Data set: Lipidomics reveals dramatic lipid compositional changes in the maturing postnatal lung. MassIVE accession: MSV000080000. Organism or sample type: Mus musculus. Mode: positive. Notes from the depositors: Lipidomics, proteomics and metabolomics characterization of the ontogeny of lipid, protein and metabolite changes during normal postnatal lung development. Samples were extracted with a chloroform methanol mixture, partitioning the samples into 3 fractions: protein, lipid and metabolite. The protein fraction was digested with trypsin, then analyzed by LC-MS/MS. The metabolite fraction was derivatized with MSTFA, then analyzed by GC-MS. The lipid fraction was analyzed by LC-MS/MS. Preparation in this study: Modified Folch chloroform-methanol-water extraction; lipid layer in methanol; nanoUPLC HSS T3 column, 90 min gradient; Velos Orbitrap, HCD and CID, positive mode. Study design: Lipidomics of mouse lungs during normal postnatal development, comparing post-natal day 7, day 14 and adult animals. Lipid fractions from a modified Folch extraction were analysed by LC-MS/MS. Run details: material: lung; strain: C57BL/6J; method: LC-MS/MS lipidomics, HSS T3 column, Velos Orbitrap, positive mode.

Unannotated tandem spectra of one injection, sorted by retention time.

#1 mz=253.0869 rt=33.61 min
|| m/z || intensity ||
|| 138.0914 || 35 ||
|| 178.1496 || 27 ||
|| 181.2020 || 5 ||
|| 193.1487 || 7 ||
|| 195.1634 || 12 ||
|| 196.1205 || 72 ||
|| 210.1935 || 8 ||
|| 211.0692 || 14 ||
|| 235.1656 || 100 ||
|| 236.1405 || 42 ||

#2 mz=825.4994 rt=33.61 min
|| m/z || intensity ||
|| 184.0718 || 100 ||
|| 185.0752 || 13 ||
|| 385.2719 || 5 ||
|| 825.4991 || 15 ||

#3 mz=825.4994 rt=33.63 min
|| m/z || intensity ||
|| 184.0535 || 25 ||
|| 361.2421 || 38 ||
|| 385.2313 || 25 ||
|| 579.5782 || 10 ||
|| 597.4832 || 7 ||
|| 684.5781 || 7 ||
|| 733.3390 || 12 ||
|| 751.4294 || 17 ||
|| 766.5753 || 9 ||
|| 807.6113 || 100 ||

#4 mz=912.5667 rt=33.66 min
|| m/z || intensity ||
|| 385.2553 || 100 ||
|| 509.1995 || 15 ||
|| 510.1859 || 16 ||
|| 511.1858 || 3 ||
|| 528.2921 || 3 ||
|| 838.4215 || 5 ||
|| 867.6056 || 8 ||

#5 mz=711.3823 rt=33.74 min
|| m/z || intensity ||
|| 184.0713 || 13 ||
|| 198.9725 || 100 ||
|| 216.9822 || 10 ||
|| 433.1941 || 7 ||
|| 455.1703 || 5 ||
|| 461.2198 || 3 ||
|| 483.2027 || 4 ||
|| 637.3696 || 9 ||
|| 693.4061 || 4 ||

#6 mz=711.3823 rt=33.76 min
|| m/z || intensity ||
|| 198.8656 || 100 ||
|| 399.1974 || 25 ||
|| 455.2147 || 20 ||
|| 557.5135 || 31 ||
|| 587.5760 || 20 ||
|| 637.4578 || 79 ||
|| 651.2666 || 19 ||
|| 652.8300 || 20 ||
|| 653.4927 || 92 ||
|| 693.5529 || 26 ||

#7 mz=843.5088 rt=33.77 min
|| m/z || intensity ||
|| 120.9654 || 14 ||
|| 184.0719 || 100 ||
|| 337.2710 || 6 ||
|| 338.2758 || 8 ||
|| 361.2714 || 8 ||
|| 385.2712 || 12 ||
|| 408.2564 || 10 ||
|| 506.2300 || 7 ||
|| 671.4942 || 9 ||
|| 843.5104 || 25 ||

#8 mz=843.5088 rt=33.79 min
|| m/z || intensity ||
|| 361.2212 || 48 ||
|| 385.1835 || 45 ||
|| 457.2422 || 17 ||
|| 505.3096 || 24 ||
|| 506.2917 || 48 ||
|| 507.2383 || 42 ||
|| 658.7061 || 21 ||
|| 671.5327 || 43 ||
|| 787.3583 || 16 ||
|| 825.4857 || 100 ||

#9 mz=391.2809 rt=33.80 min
|| m/z || intensity ||
|| 113.0704 || 31 ||
|| 148.9558 || 100 ||
|| 167.0080 || 13 ||
|| 247.1893 || 4 ||
|| 261.1633 || 20 ||
|| 275.1617 || 6 ||
|| 279.1016 || 71 ||
|| 373.2702 || 6 ||

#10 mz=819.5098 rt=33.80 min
|| m/z || intensity ||
|| 184.0718 || 100 ||
|| 185.0758 || 10 ||
|| 293.2255 || 5 ||
|| 311.2342 || 12 ||
|| 337.2712 || 45 ||
|| 385.2710 || 13 ||
|| 483.2491 || 4 ||
|| 636.4533 || 4 ||
|| 647.5014 || 8 ||
|| 819.5061 || 15 ||

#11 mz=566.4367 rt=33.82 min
|| m/z || intensity ||
|| 104.1063 || 58 ||
|| 129.0090 || 5 ||
|| 148.0056 || 4 ||
|| 184.0718 || 100 ||
|| 253.3116 || 4 ||
|| 269.9161 || 5 ||
|| 323.9456 || 4 ||
|| 548.4031 || 9 ||

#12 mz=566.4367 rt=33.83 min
|| m/z || intensity ||
|| 184.0072 || 26 ||
|| 369.3076 || 77 ||
|| 371.0047 || 16 ||
|| 372.0761 || 37 ||
|| 478.0323 || 11 ||
|| 508.3785 || 8 ||
|| 521.4373 || 17 ||
|| 525.0423 || 7 ||
|| 548.4152 || 100 ||
|| 549.3849 || 35 ||

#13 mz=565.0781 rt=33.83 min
|| m/z || intensity ||
|| 104.1064 || 52 ||
|| 116.9671 || 10 ||
|| 149.0439 || 8 ||
|| 184.0719 || 17 ||
|| 195.0347 || 100 ||
|| 268.9488 || 5 ||
|| 310.9962 || 7 ||
|| 329.0038 || 13 ||
|| 371.0526 || 12 ||
|| 476.9986 || 5 ||

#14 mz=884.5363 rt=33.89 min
|| m/z || intensity ||
|| 524.4714 || 27 ||
|| 624.5704 || 33 ||
|| 699.6676 || 100 ||
|| 714.5359 || 31 ||
|| 742.4229 || 41 ||
|| 797.7112 || 68 ||
|| 824.6422 || 24 ||
|| 825.6478 || 33 ||
|| 866.5974 || 75 ||
|| 884.5238 || 50 ||

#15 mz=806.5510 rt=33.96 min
|| m/z || intensity ||
|| 184.0055 || 6 ||
|| 603.5299 || 15 ||
|| 621.5773 || 100 ||
|| 665.5037 || 5 ||
|| 788.5194 || 12 ||

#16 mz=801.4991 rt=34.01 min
|| m/z || intensity ||
|| 155.0092 || 4 ||
|| 184.0718 || 100 ||
|| 185.0753 || 5 ||
|| 311.2347 || 6 ||
|| 337.2713 || 18 ||
|| 385.2715 || 5 ||
|| 801.4988 || 11 ||

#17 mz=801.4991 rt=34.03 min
|| m/z || intensity ||
|| 183.9574 || 26 ||
|| 337.1842 || 62 ||
|| 385.1974 || 42 ||
|| 465.2759 || 12 ||
|| 573.5869 || 11 ||
|| 642.5329 || 10 ||
|| 709.4952 || 17 ||
|| 727.4384 || 12 ||
|| 783.5653 || 100 ||
|| 784.4127 || 19 ||

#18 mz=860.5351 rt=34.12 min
|| m/z || intensity ||
|| 505.2657 || 13 ||
|| 506.1489 || 12 ||
|| 675.0504 || 8 ||
|| 675.7128 || 60 ||
|| 677.6244 || 7 ||
|| 719.5215 || 7 ||
|| 773.5078 || 10 ||
|| 800.5046 || 9 ||
|| 801.5815 || 100 ||
|| 842.5820 || 31 ||

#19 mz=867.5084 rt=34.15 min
|| m/z || intensity ||
|| 385.2613 || 93 ||
|| 481.2403 || 34 ||
|| 482.2726 || 21 ||
|| 483.3192 || 23 ||
|| 505.2117 || 29 ||
|| 506.2273 || 45 ||
|| 507.2618 || 47 ||
|| 695.5836 || 28 ||
|| 849.5500 || 100 ||
|| 867.5040 || 30 ||

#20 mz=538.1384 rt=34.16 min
|| m/z || intensity ||
|| 104.1064 || 100 ||
|| 149.0438 || 43 ||
|| 167.0540 || 19 ||
|| 184.0720 || 45 ||
|| 281.0489 || 23 ||
|| 283.0468 || 27 ||
|| 299.0595 || 54 ||
|| 300.0580 || 19 ||
|| 301.0570 || 59 ||
|| 417.0312 || 38 ||

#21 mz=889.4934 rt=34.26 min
|| m/z || intensity ||
|| 385.2390 || 4 ||
|| 407.2415 || 4 ||
|| 487.1413 || 10 ||
|| 505.2083 || 100 ||
|| 506.2598 || 4 ||
|| 871.4592 || 17 ||

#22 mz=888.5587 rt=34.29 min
|| m/z || intensity ||
|| 361.2189 || 27 ||
|| 385.2209 || 38 ||
|| 485.1833 || 7 ||
|| 486.3396 || 7 ||
|| 487.2198 || 17 ||
|| 505.1851 || 100 ||
|| 509.1594 || 11 ||
|| 510.2255 || 11 ||
|| 870.5936 || 6 ||
|| 871.5765 || 20 ||

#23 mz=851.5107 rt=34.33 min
|| m/z || intensity ||
|| 184.0718 || 100 ||
|| 185.0756 || 11 ||
|| 286.9889 || 5 ||
|| 311.2334 || 7 ||
|| 385.2707 || 13 ||
|| 387.2862 || 16 ||
|| 711.4246 || 4 ||
|| 764.4832 || 19 ||
|| 777.4843 || 5 ||
|| 851.5165 || 28 ||

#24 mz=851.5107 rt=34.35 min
|| m/z || intensity ||
|| 184.0533 || 18 ||
|| 385.2375 || 70 ||
|| 387.3063 || 90 ||
|| 623.4536 || 15 ||
|| 666.6946 || 38 ||
|| 697.4723 || 25 ||
|| 764.5536 || 74 ||
|| 777.4313 || 18 ||
|| 792.6354 || 17 ||
|| 833.6173 || 100 ||

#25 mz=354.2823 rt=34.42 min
|| m/z || intensity ||
|| 103.0345 || 100 ||
|| 175.0403 || 58 ||
|| 267.0370 || 4 ||
|| 336.1735 || 8 ||
|| 337.2279 || 30 ||

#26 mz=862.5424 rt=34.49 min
|| m/z || intensity ||
|| 461.1879 || 56 ||
|| 485.1795 || 24 ||
|| 509.2965 || 100 ||
|| 645.5952 || 10 ||
|| 677.4958 || 26 ||
|| 771.6099 || 16 ||
|| 789.4851 || 20 ||
|| 803.5475 || 10 ||
|| 844.5437 || 14 ||
|| 845.6218 || 14 ||

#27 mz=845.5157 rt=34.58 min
|| m/z || intensity ||
|| 184.0521 || 22 ||
|| 361.3541 || 22 ||
|| 362.3829 || 14 ||
|| 386.3952 || 13 ||
|| 387.3360 || 18 ||
|| 660.5778 || 100 ||
|| 673.5691 || 31 ||
|| 747.4856 || 14 ||
|| 786.4955 || 27 ||
|| 827.5735 || 80 ||

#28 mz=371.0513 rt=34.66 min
|| m/z || intensity ||
|| 129.0786 || 6 ||
|| 195.0311 || 28 ||
|| 241.0653 || 8 ||
|| 259.2122 || 23 ||
|| 294.9818 || 15 ||
|| 311.0869 || 9 ||
|| 328.9442 || 100 ||
|| 329.6706 || 7 ||
|| 353.0779 || 29 ||
|| 355.0490 || 15 ||

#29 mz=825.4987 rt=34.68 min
|| m/z || intensity ||
|| 183.9850 || 48 ||
|| 359.2545 || 9 ||
|| 361.1999 || 35 ||
|| 385.3018 || 44 ||
|| 597.4917 || 14 ||
|| 671.5374 || 24 ||
|| 709.4833 || 7 ||
|| 733.4358 || 12 ||
|| 751.5432 || 22 ||
|| 807.4989 || 100 ||

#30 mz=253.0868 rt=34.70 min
|| m/z || intensity ||
|| 138.1489 || 32 ||
|| 178.0596 || 17 ||
|| 192.9837 || 6 ||
|| 194.0605 || 7 ||
|| 195.0169 || 13 ||
|| 196.1321 || 59 ||
|| 211.0305 || 22 ||
|| 217.2061 || 7 ||
|| 235.1298 || 100 ||
|| 236.1859 || 43 ||

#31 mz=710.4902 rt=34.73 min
|| m/z || intensity ||
|| 430.2666 || 23 ||
|| 525.4631 || 44 ||
|| 544.4487 || 25 ||
|| 574.5138 || 22 ||
|| 634.5327 || 21 ||
|| 638.1863 || 20 ||
|| 651.3400 || 21 ||
|| 657.5852 || 33 ||
|| 665.7374 || 59 ||
|| 692.4509 || 100 ||

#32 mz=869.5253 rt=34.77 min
|| m/z || intensity ||
|| 385.3140 || 64 ||
|| 387.2702 || 100 ||
|| 684.7108 || 58 ||
|| 697.5338 || 43 ||
|| 771.5897 || 22 ||
|| 782.5839 || 10 ||
|| 809.6451 || 15 ||
|| 810.6390 || 50 ||
|| 851.5574 || 95 ||
|| 852.5540 || 15 ||

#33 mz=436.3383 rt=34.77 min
|| m/z || intensity ||
|| 98.9837 || 63 ||
|| 100.1115 || 100 ||
|| 134.1685 || 6 ||
|| 149.0194 || 6 ||
|| 187.1854 || 6 ||
|| 224.7434 || 6 ||
|| 318.2966 || 6 ||
|| 364.2245 || 30 ||
|| 380.2571 || 16 ||
|| 394.0564 || 6 ||

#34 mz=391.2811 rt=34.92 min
|| m/z || intensity ||
|| 113.0674 || 42 ||
|| 149.0061 || 100 ||
|| 166.9752 || 21 ||
|| 261.0756 || 23 ||
|| 279.1080 || 100 ||
|| 373.1867 || 5 ||

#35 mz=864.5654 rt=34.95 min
|| m/z || intensity ||
|| 184.0719 || 100 ||
|| 337.2713 || 85 ||
|| 385.2705 || 49 ||
|| 461.2011 || 31 ||
|| 462.2049 || 25 ||
|| 509.1988 || 40 ||
|| 510.2036 || 42 ||
|| 527.2109 || 26 ||
|| 528.2130 || 25 ||
|| 790.4295 || 43 ||

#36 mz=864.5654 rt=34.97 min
|| m/z || intensity ||
|| 337.2031 || 100 ||
|| 361.2122 || 7 ||
|| 385.2006 || 93 ||
|| 461.1511 || 9 ||
|| 462.2264 || 9 ||
|| 509.1766 || 16 ||
|| 510.1555 || 22 ||
|| 790.4294 || 8 ||
|| 819.3911 || 14 ||
|| 846.5177 || 13 ||

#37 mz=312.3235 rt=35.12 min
|| m/z || intensity ||
|| 239.2356 || 13 ||
|| 252.1527 || 32 ||
|| 253.1630 || 23 ||
|| 254.1981 || 13 ||
|| 257.1953 || 15 ||
|| 267.2782 || 22 ||
|| 276.2466 || 19 ||
|| 284.2414 || 25 ||
|| 294.2169 || 100 ||
|| 295.1901 || 66 ||

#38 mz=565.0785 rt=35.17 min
|| m/z || intensity ||
|| 229.1839 || 7 ||
|| 336.2035 || 36 ||
|| 337.1825 || 21 ||
|| 370.9537 || 100 ||
|| 371.6549 || 3 ||
|| 423.4337 || 6 ||
|| 424.4124 || 10 ||
|| 477.1474 || 5 ||
|| 546.4665 || 10 ||
|| 547.3483 || 18 ||

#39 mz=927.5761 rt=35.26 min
|| m/z || intensity ||
|| 386.2897 || 27 ||
|| 525.3101 || 30 ||
|| 541.3751 || 85 ||
|| 543.3354 || 81 ||
|| 622.5638 || 65 ||
|| 810.9265 || 28 ||
|| 867.4965 || 49 ||
|| 869.5524 || 38 ||
|| 909.6421 || 100 ||
|| 910.4404 || 41 ||

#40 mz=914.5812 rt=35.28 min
|| m/z || intensity ||
|| 385.2330 || 81 ||
|| 387.2302 || 100 ||
|| 509.2065 || 20 ||
|| 510.1838 || 18 ||
|| 511.1976 || 13 ||
|| 512.2047 || 10 ||
|| 840.5472 || 9 ||
|| 851.6190 || 5 ||
|| 869.4825 || 10 ||
|| 896.5814 || 5 ||

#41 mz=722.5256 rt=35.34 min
|| m/z || intensity ||
|| 183.9890 || 49 ||
|| 450.2801 || 32 ||
|| 468.2944 || 84 ||
|| 478.3041 || 37 ||
|| 496.2810 || 100 ||
|| 704.5297 || 12 ||
|| 705.4772 || 4 ||

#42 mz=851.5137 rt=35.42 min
|| m/z || intensity ||
|| 155.0094 || 5 ||
|| 184.0716 || 100 ||
|| 185.0748 || 9 ||
|| 286.9883 || 19 ||
|| 293.2243 || 5 ||
|| 311.2336 || 9 ||
|| 313.2499 || 6 ||
|| 385.2711 || 12 ||
|| 387.2863 || 17 ||
|| 851.5217 || 25 ||

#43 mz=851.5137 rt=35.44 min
|| m/z || intensity ||
|| 286.9290 || 10 ||
|| 311.2519 || 15 ||
|| 385.2658 || 62 ||
|| 387.3454 || 100 ||
|| 623.5845 || 11 ||
|| 764.6565 || 13 ||
|| 777.6063 || 23 ||
|| 792.6620 || 28 ||
|| 833.5907 || 71 ||
|| 834.5975 || 20 ||

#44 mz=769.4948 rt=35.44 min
|| m/z || intensity ||
|| 145.0994 || 6 ||
|| 184.0716 || 100 ||
|| 185.0755 || 14 ||
|| 267.2087 || 18 ||
|| 285.2190 || 19 ||
|| 313.2711 || 41 ||
|| 341.2439 || 5 ||
|| 359.2553 || 43 ||
|| 597.4824 || 7 ||
|| 628.5356 || 4 ||

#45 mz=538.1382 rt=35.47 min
|| m/z || intensity ||
|| 104.1062 || 54 ||
|| 149.0438 || 75 ||
|| 184.0721 || 38 ||
|| 281.0488 || 44 ||
|| 283.0459 || 52 ||
|| 299.0595 || 83 ||
|| 300.0588 || 38 ||
|| 301.0566 || 100 ||
|| 346.9723 || 39 ||
|| 417.0315 || 81 ||

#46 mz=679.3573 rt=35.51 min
|| m/z || intensity ||
|| 183.9818 || 100 ||
|| 603.5024 || 8 ||
|| 619.0386 || 9 ||
|| 621.4405 || 24 ||
|| 622.2914 || 10 ||
|| 643.4323 || 9 ||
|| 660.7092 || 31 ||
|| 661.4250 || 75 ||
|| 662.5963 || 17 ||
|| 670.7354 || 9 ||

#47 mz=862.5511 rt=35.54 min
|| m/z || intensity ||
|| 184.0718 || 78 ||
|| 185.0744 || 8 ||
|| 207.9980 || 14 ||
|| 461.2018 || 19 ||
|| 485.1997 || 100 ||
|| 503.2116 || 49 ||
|| 509.1989 || 50 ||
|| 524.2830 || 8 ||
|| 527.2094 || 8 ||
|| 549.7609 || 8 ||

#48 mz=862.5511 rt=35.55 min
|| m/z || intensity ||
|| 461.1021 || 24 ||
|| 485.1507 || 100 ||
|| 503.3195 || 7 ||
|| 509.1893 || 78 ||
|| 677.6014 || 15 ||
|| 775.5095 || 7 ||
|| 789.5714 || 7 ||
|| 803.4874 || 9 ||
|| 844.6162 || 20 ||
|| 845.4618 || 9 ||

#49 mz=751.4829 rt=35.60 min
|| m/z || intensity ||
|| 184.0846 || 9 ||
|| 267.2182 || 18 ||
|| 285.2016 || 14 ||
|| 313.1962 || 30 ||
|| 341.2780 || 6 ||
|| 359.2281 || 100 ||
|| 449.2271 || 10 ||
|| 597.5761 || 3 ||
|| 653.5347 || 4 ||
|| 733.4259 || 55 ||

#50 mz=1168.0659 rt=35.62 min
|| m/z || intensity ||
|| 576.0125 || 24 ||
|| 604.0269 || 55 ||
|| 676.0469 || 23 ||
|| 704.0629 || 100 ||
|| 1150.0466 || 10 ||
|| 1151.0990 || 12 ||
|| 1168.0687 || 5 ||

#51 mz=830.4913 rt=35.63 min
|| m/z || intensity ||
|| 184.0047 || 17 ||
|| 210.1073 || 26 ||
|| 645.4697 || 100 ||
|| 689.5178 || 10 ||
|| 756.4396 || 11 ||
|| 770.5537 || 5 ||
|| 771.5204 || 10 ||
|| 787.5134 || 5 ||
|| 812.5273 || 5 ||

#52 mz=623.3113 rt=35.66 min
|| m/z || intensity ||
|| 272.1502 || 8 ||
|| 336.1371 || 10 ||
|| 337.1607 || 10 ||
|| 433.1387 || 21 ||
|| 434.1221 || 33 ||
|| 435.0911 || 12 ||
|| 510.1803 || 22 ||
|| 511.1481 || 35 ||
|| 566.2413 || 29 ||
|| 567.2059 || 100 ||

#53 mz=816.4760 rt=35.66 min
|| m/z || intensity ||
|| 183.9752 || 56 ||
|| 194.9391 || 48 ||
|| 196.1070 || 100 ||
|| 337.2129 || 46 ||
|| 461.1964 || 8 ||
|| 631.5511 || 38 ||
|| 644.4420 || 8 ||
|| 753.5140 || 6 ||
|| 797.9438 || 7 ||
|| 798.5872 || 19 ||

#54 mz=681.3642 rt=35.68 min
|| m/z || intensity ||
|| 183.9933 || 20 ||
|| 185.0689 || 8 ||
|| 496.3680 || 51 ||
|| 616.2863 || 7 ||
|| 621.3440 || 98 ||
|| 622.3249 || 100 ||
|| 624.8423 || 13 ||
|| 636.2946 || 7 ||
|| 663.5972 || 41 ||
|| 664.3643 || 8 ||

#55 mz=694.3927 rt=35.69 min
|| m/z || intensity ||
|| 183.9921 || 100 ||
|| 565.3238 || 3 ||
|| 621.3595 || 69 ||
|| 622.3873 || 10 ||
|| 635.4543 || 5 ||
|| 676.5451 || 48 ||
|| 677.5408 || 6 ||

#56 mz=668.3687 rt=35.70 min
|| m/z || intensity ||
|| 279.1118 || 4 ||
|| 336.1781 || 4 ||
|| 454.1209 || 4 ||
|| 455.1252 || 4 ||
|| 510.1852 || 16 ||
|| 511.1868 || 25 ||
|| 566.2471 || 4 ||
|| 567.2495 || 10 ||
|| 622.3096 || 11 ||
|| 623.3123 || 100 ||

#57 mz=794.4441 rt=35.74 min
|| m/z || intensity ||
|| 95.0850 || 4 ||
|| 98.0955 || 5 ||
|| 120.9651 || 18 ||
|| 156.1369 || 14 ||
|| 184.0717 || 100 ||
|| 261.3188 || 3 ||
|| 337.2709 || 25 ||
|| 338.2745 || 31 ||
|| 460.2376 || 3 ||
|| 634.7126 || 3 ||

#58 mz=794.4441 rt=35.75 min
|| m/z || intensity ||
|| 174.1167 || 67 ||
|| 183.9720 || 23 ||
|| 435.2526 || 11 ||
|| 436.2664 || 9 ||
|| 457.2079 || 80 ||
|| 458.2192 || 79 ||
|| 653.5790 || 28 ||
|| 735.4911 || 21 ||
|| 775.5255 || 10 ||
|| 776.4402 || 100 ||

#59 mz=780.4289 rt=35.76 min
|| m/z || intensity ||
|| 160.0325 || 12 ||
|| 184.0436 || 34 ||
|| 361.2504 || 16 ||
|| 595.4608 || 57 ||
|| 597.6345 || 9 ||
|| 621.5127 || 9 ||
|| 639.5581 || 24 ||
|| 721.4983 || 44 ||
|| 722.4426 || 4 ||
|| 762.4060 || 100 ||

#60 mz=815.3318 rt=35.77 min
|| m/z || intensity ||
|| 116.9672 || 29 ||
|| 184.0719 || 100 ||
|| 185.0757 || 3 ||
|| 195.0345 || 74 ||

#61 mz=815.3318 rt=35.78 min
|| m/z || intensity ||
|| 183.9776 || 36 ||
|| 194.9337 || 100 ||
|| 359.2994 || 15 ||
|| 360.1926 || 14 ||
|| 437.2202 || 11 ||
|| 438.2764 || 7 ||
|| 461.2804 || 5 ||
|| 630.6166 || 13 ||
|| 734.5577 || 5 ||
|| 797.6060 || 12 ||

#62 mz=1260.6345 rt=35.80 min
|| m/z || intensity ||
|| 388.3772 || 32 ||
|| 442.1350 || 20 ||
|| 620.3250 || 22 ||
|| 644.8674 || 26 ||
|| 731.8286 || 21 ||
|| 950.8748 || 100 ||
|| 990.3925 || 16 ||
|| 1055.3892 || 17 ||
|| 1175.8752 || 24 ||
|| 1216.3717 || 17 ||

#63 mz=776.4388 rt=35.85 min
|| m/z || intensity ||
|| 184.0494 || 100 ||
|| 385.3193 || 16 ||
|| 390.3563 || 17 ||
|| 392.3105 || 29 ||
|| 591.6511 || 26 ||
|| 621.3512 || 42 ||
|| 635.6388 || 18 ||
|| 652.5212 || 22 ||
|| 703.3833 || 14 ||
|| 758.5028 || 76 ||

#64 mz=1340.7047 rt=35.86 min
|| m/z || intensity ||
|| 552.3567 || 10 ||
|| 643.4955 || 18 ||
|| 719.3446 || 83 ||
|| 720.4579 || 100 ||
|| 938.6968 || 11 ||
|| 988.5452 || 16 ||
|| 1160.9039 || 10 ||
|| 1256.0625 || 10 ||
|| 1296.4512 || 12 ||
|| 1322.9917 || 28 ||

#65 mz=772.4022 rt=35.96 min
|| m/z || intensity ||
|| 184.0080 || 100 ||
|| 337.2429 || 9 ||
|| 338.3063 || 5 ||
|| 496.3425 || 5 ||
|| 589.5779 || 7 ||
|| 600.4951 || 5 ||
|| 631.6044 || 8 ||
|| 713.6023 || 17 ||
|| 729.3540 || 6 ||
|| 754.5360 || 45 ||

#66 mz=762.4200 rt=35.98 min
|| m/z || intensity ||
|| 183.9982 || 100 ||
|| 185.0745 || 7 ||
|| 545.4695 || 23 ||
|| 577.5229 || 24 ||
|| 621.3867 || 70 ||
|| 703.1973 || 26 ||
|| 744.5291 || 11 ||

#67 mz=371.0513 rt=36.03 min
|| m/z || intensity ||
|| 129.0017 || 7 ||
|| 195.0082 || 26 ||
|| 241.1919 || 8 ||
|| 259.0956 || 27 ||
|| 294.9870 || 14 ||
|| 311.0922 || 10 ||
|| 328.9403 || 100 ||
|| 353.1521 || 29 ||
|| 354.4192 || 6 ||
|| 355.0948 || 16 ||

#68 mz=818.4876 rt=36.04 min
|| m/z || intensity ||
|| 120.9653 || 36 ||
|| 124.9987 || 5 ||
|| 184.0718 || 100 ||
|| 195.0005 || 7 ||
|| 337.2712 || 22 ||
|| 338.2750 || 20 ||
|| 361.2715 || 7 ||
|| 362.2743 || 6 ||
|| 383.2524 || 5 ||
|| 384.2561 || 7 ||

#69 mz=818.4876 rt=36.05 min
|| m/z || intensity ||
|| 184.0022 || 21 ||
|| 196.0987 || 14 ||
|| 457.1959 || 77 ||
|| 458.1985 || 61 ||
|| 479.2357 || 17 ||
|| 480.2292 || 17 ||
|| 481.2164 || 95 ||
|| 482.2125 || 100 ||
|| 633.6691 || 54 ||
|| 800.5093 || 46 ||

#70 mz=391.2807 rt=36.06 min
|| m/z || intensity ||
|| 113.0975 || 35 ||
|| 148.9445 || 100 ||
|| 166.9865 || 19 ||
|| 260.9396 || 21 ||
|| 279.0502 || 91 ||
|| 373.1890 || 7 ||

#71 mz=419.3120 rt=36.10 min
|| m/z || intensity ||
|| 85.1064 || 31 ||
|| 113.1163 || 22 ||
|| 127.0218 || 100 ||
|| 141.0861 || 18 ||
|| 260.9724 || 28 ||
|| 275.0067 || 98 ||
|| 279.1810 || 14 ||
|| 289.0636 || 16 ||
|| 293.1072 || 68 ||
|| 401.3295 || 11 ||

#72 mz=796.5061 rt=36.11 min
|| m/z || intensity ||
|| 183.9630 || 17 ||
|| 337.2636 || 15 ||
|| 338.2380 || 15 ||
|| 362.2888 || 10 ||
|| 624.5812 || 17 ||
|| 655.4736 || 21 ||
|| 736.7784 || 6 ||
|| 737.4906 || 28 ||
|| 778.4829 || 100 ||
|| 779.4839 || 7 ||

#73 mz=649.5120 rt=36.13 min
|| m/z || intensity ||
|| 124.9991 || 7 ||
|| 184.0721 || 100 ||
|| 185.0756 || 29 ||
|| 186.0763 || 15 ||

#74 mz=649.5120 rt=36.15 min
|| m/z || intensity ||
|| 183.9718 || 100 ||
|| 184.9714 || 39 ||
|| 185.9889 || 18 ||
|| 631.4661 || 18 ||

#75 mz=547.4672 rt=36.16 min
|| m/z || intensity ||
|| 211.1763 || 18 ||
|| 237.2314 || 30 ||
|| 245.2567 || 12 ||
|| 263.1525 || 30 ||
|| 291.1930 || 10 ||
|| 319.2272 || 38 ||
|| 473.5027 || 11 ||
|| 529.3719 || 10 ||
|| 530.3976 || 10 ||
|| 547.4732 || 100 ||

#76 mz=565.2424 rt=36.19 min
|| m/z || intensity ||
|| 215.0726 || 6 ||
|| 241.1796 || 5 ||
|| 271.2106 || 10 ||
|| 279.1644 || 5 ||
|| 335.1613 || 20 ||
|| 371.0377 || 17 ||
|| 453.1184 || 7 ||
|| 509.1426 || 100 ||
|| 547.1597 || 5 ||

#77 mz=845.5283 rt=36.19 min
|| m/z || intensity ||
|| 124.9985 || 3 ||
|| 184.0717 || 100 ||
|| 185.0751 || 11 ||
|| 363.2866 || 8 ||
|| 385.2722 || 5 ||
|| 387.2885 || 5 ||
|| 673.5140 || 9 ||
|| 845.5261 || 24 ||

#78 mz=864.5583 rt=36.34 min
|| m/z || intensity ||
|| 184.1102 || 48 ||
|| 361.2690 || 44 ||
|| 461.1593 || 60 ||
|| 486.2877 || 53 ||
|| 511.3239 || 61 ||
|| 647.5674 || 37 ||
|| 679.7665 || 100 ||
|| 790.5461 || 50 ||
|| 846.6558 || 79 ||
|| 864.5519 || 81 ||

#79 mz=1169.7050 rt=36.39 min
|| m/z || intensity ||
|| 631.4121 || 91 ||
|| 668.4845 || 77 ||
|| 727.0982 || 65 ||
|| 789.0557 || 85 ||
|| 951.6326 || 64 ||
|| 1051.9460 || 82 ||
|| 1089.3466 || 83 ||
|| 1125.4185 || 100 ||
|| 1151.7729 || 88 ||
|| 1161.0702 || 100 ||

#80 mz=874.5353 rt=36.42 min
|| m/z || intensity ||
|| 184.0011 || 11 ||
|| 577.5287 || 7 ||
|| 601.5352 || 6 ||
|| 662.5950 || 7 ||
|| 689.5646 || 100 ||
|| 787.5312 || 11 ||
|| 789.5294 || 6 ||
|| 814.5052 || 20 ||
|| 815.6761 || 7 ||
|| 856.5896 || 14 ||

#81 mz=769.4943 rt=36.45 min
|| m/z || intensity ||
|| 184.0717 || 74 ||
|| 187.1461 || 16 ||
|| 241.1941 || 10 ||
|| 257.2240 || 10 ||
|| 267.2083 || 43 ||
|| 285.2193 || 46 ||
|| 305.9773 || 11 ||
|| 313.2716 || 78 ||
|| 341.2451 || 24 ||
|| 359.2553 || 100 ||

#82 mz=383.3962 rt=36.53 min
|| m/z || intensity ||
|| 103.0724 || 17 ||
|| 161.1029 || 14 ||
|| 163.1395 || 17 ||
|| 175.1268 || 19 ||
|| 243.2023 || 14 ||
|| 247.1992 || 64 ||
|| 271.1218 || 15 ||
|| 338.2091 || 44 ||
|| 365.2021 || 100 ||
|| 366.2018 || 28 ||

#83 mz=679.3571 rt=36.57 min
|| m/z || intensity ||
|| 184.0503 || 100 ||
|| 184.9102 || 20 ||
|| 379.2754 || 11 ||
|| 515.0525 || 17 ||
|| 538.5582 || 64 ||
|| 581.5319 || 16 ||
|| 619.4885 || 19 ||
|| 621.5504 || 13 ||
|| 661.5297 || 59 ||
|| 662.4629 || 34 ||

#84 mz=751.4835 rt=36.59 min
|| m/z || intensity ||
|| 155.0089 || 4 ||
|| 184.0719 || 100 ||
|| 185.0756 || 13 ||
|| 187.1472 || 4 ||
|| 201.1627 || 4 ||
|| 267.2088 || 18 ||
|| 285.2191 || 20 ||
|| 313.2715 || 38 ||
|| 341.2459 || 4 ||
|| 359.2557 || 27 ||

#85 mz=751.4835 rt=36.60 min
|| m/z || intensity ||
|| 183.9846 || 25 ||
|| 185.0532 || 5 ||
|| 267.1418 || 20 ||
|| 285.1680 || 17 ||
|| 313.2135 || 39 ||
|| 341.1972 || 4 ||
|| 359.2349 || 100 ||
|| 449.2872 || 11 ||
|| 669.5063 || 6 ||
|| 733.4554 || 76 ||

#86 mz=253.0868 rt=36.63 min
|| m/z || intensity ||
|| 138.1064 || 30 ||
|| 178.0992 || 25 ||
|| 192.9991 || 11 ||
|| 194.1033 || 7 ||
|| 195.1378 || 8 ||
|| 196.1104 || 66 ||
|| 207.0715 || 4 ||
|| 210.9637 || 18 ||
|| 235.1216 || 100 ||
|| 236.1286 || 33 ||

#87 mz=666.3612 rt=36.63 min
|| m/z || intensity ||
|| 184.0719 || 7 ||
|| 215.1411 || 8 ||
|| 223.0498 || 23 ||
|| 271.2035 || 10 ||
|| 279.1121 || 25 ||
|| 335.1748 || 8 ||
|| 433.1509 || 31 ||
|| 453.1187 || 23 ||
|| 509.1808 || 49 ||
|| 621.3050 || 100 ||

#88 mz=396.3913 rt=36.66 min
|| m/z || intensity ||
|| 283.1245 || 16 ||
|| 283.9830 || 18 ||
|| 336.1860 || 23 ||
|| 337.2027 || 14 ||
|| 338.3671 || 21 ||
|| 351.3869 || 23 ||
|| 360.3343 || 24 ||
|| 361.4153 || 24 ||
|| 378.3257 || 96 ||
|| 379.2535 || 100 ||

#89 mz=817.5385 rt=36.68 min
|| m/z || intensity ||
|| 120.9653 || 6 ||
|| 163.1105 || 24 ||
|| 184.0719 || 32 ||
|| 219.1726 || 100 ||
|| 339.2866 || 11 ||
|| 359.2552 || 5 ||
|| 381.2370 || 6 ||
|| 459.2448 || 10 ||
|| 479.2131 || 8 ||
|| 481.2289 || 7 ||

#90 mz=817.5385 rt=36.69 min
|| m/z || intensity ||
|| 183.9861 || 4 ||
|| 219.0712 || 7 ||
|| 457.1784 || 3 ||
|| 459.1998 || 18 ||
|| 479.1998 || 24 ||
|| 481.2198 || 9 ||
|| 576.2522 || 75 ||
|| 632.2687 || 100 ||
|| 688.2422 || 19 ||
|| 799.4198 || 9 ||

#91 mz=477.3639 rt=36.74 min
|| m/z || intensity ||
|| 303.3745 || 17 ||
|| 403.2421 || 17 ||
|| 418.2657 || 22 ||
|| 419.1575 || 38 ||
|| 426.3218 || 16 ||
|| 435.2603 || 15 ||
|| 441.4382 || 17 ||
|| 445.4726 || 17 ||
|| 459.2479 || 100 ||
|| 460.2839 || 65 ||

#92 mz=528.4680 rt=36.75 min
|| m/z || intensity ||
|| 153.0699 || 17 ||
|| 387.2019 || 35 ||
|| 455.3627 || 19 ||
|| 466.2526 || 18 ||
|| 468.3951 || 18 ||
|| 470.4845 || 59 ||
|| 483.5000 || 45 ||
|| 510.3611 || 98 ||
|| 511.4084 || 100 ||
|| 519.9952 || 18 ||

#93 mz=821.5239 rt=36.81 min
|| m/z || intensity ||
|| 184.0719 || 100 ||
|| 185.0757 || 10 ||
|| 295.2395 || 6 ||
|| 337.2711 || 37 ||
|| 386.1651 || 6 ||
|| 387.2871 || 16 ||
|| 604.3307 || 8 ||
|| 638.4785 || 36 ||
|| 649.5135 || 24 ||
|| 821.5278 || 19 ||

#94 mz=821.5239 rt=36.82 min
|| m/z || intensity ||
|| 337.2665 || 100 ||
|| 387.3032 || 92 ||
|| 604.3374 || 20 ||
|| 636.7189 || 20 ||
|| 649.5388 || 45 ||
|| 723.6388 || 18 ||
|| 762.5969 || 61 ||
|| 763.5099 || 24 ||
|| 803.5372 || 81 ||
|| 804.7068 || 17 ||

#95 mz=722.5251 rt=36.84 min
|| m/z || intensity ||
|| 183.9849 || 39 ||
|| 450.2684 || 13 ||
|| 468.2840 || 96 ||
|| 478.3886 || 13 ||
|| 496.3373 || 100 ||
|| 663.4321 || 10 ||
|| 704.5854 || 11 ||

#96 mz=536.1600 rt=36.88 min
|| m/z || intensity ||
|| 149.0437 || 50 ||
|| 167.0542 || 16 ||
|| 221.0823 || 9 ||
|| 223.0619 || 8 ||
|| 239.0928 || 6 ||
|| 281.0489 || 50 ||
|| 299.0594 || 100 ||
|| 344.9739 || 28 ||
|| 359.0255 || 13 ||
|| 415.0336 || 32 ||

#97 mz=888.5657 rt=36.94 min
|| m/z || intensity ||
|| 184.0717 || 83 ||
|| 185.0752 || 7 ||
|| 198.9718 || 11 ||
|| 485.1973 || 9 ||
|| 487.2161 || 59 ||
|| 505.2246 || 24 ||
|| 509.1994 || 100 ||
|| 511.2231 || 8 ||
|| 527.2110 || 37 ||
|| 561.2529 || 6 ||

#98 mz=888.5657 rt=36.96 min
|| m/z || intensity ||
|| 485.2797 || 14 ||
|| 487.3291 || 51 ||
|| 505.2197 || 14 ||
|| 509.1853 || 100 ||
|| 671.5276 || 17 ||
|| 703.5724 || 7 ||
|| 815.4578 || 6 ||
|| 829.5397 || 8 ||
|| 852.6129 || 22 ||
|| 870.6270 || 7 ||

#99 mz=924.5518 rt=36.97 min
|| m/z || intensity ||
|| 264.2658 || 99 ||
|| 502.4591 || 100 ||
|| 520.5016 || 95 ||
|| 664.5585 || 76 ||
|| 739.6082 || 100 ||
|| 763.5096 || 89 ||
|| 837.5514 || 81 ||
|| 839.6316 || 65 ||
|| 906.4491 || 58 ||
|| 907.5051 || 80 ||

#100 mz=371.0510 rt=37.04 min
|| m/z || intensity ||
|| 129.0815 || 8 ||
|| 146.9551 || 6 ||
|| 194.9794 || 27 ||
|| 241.0896 || 9 ||
|| 259.1124 || 15 ||
|| 294.9124 || 15 ||
|| 310.9924 || 13 ||
|| 328.9404 || 100 ||
|| 353.0628 || 32 ||
|| 355.0347 || 11 ||
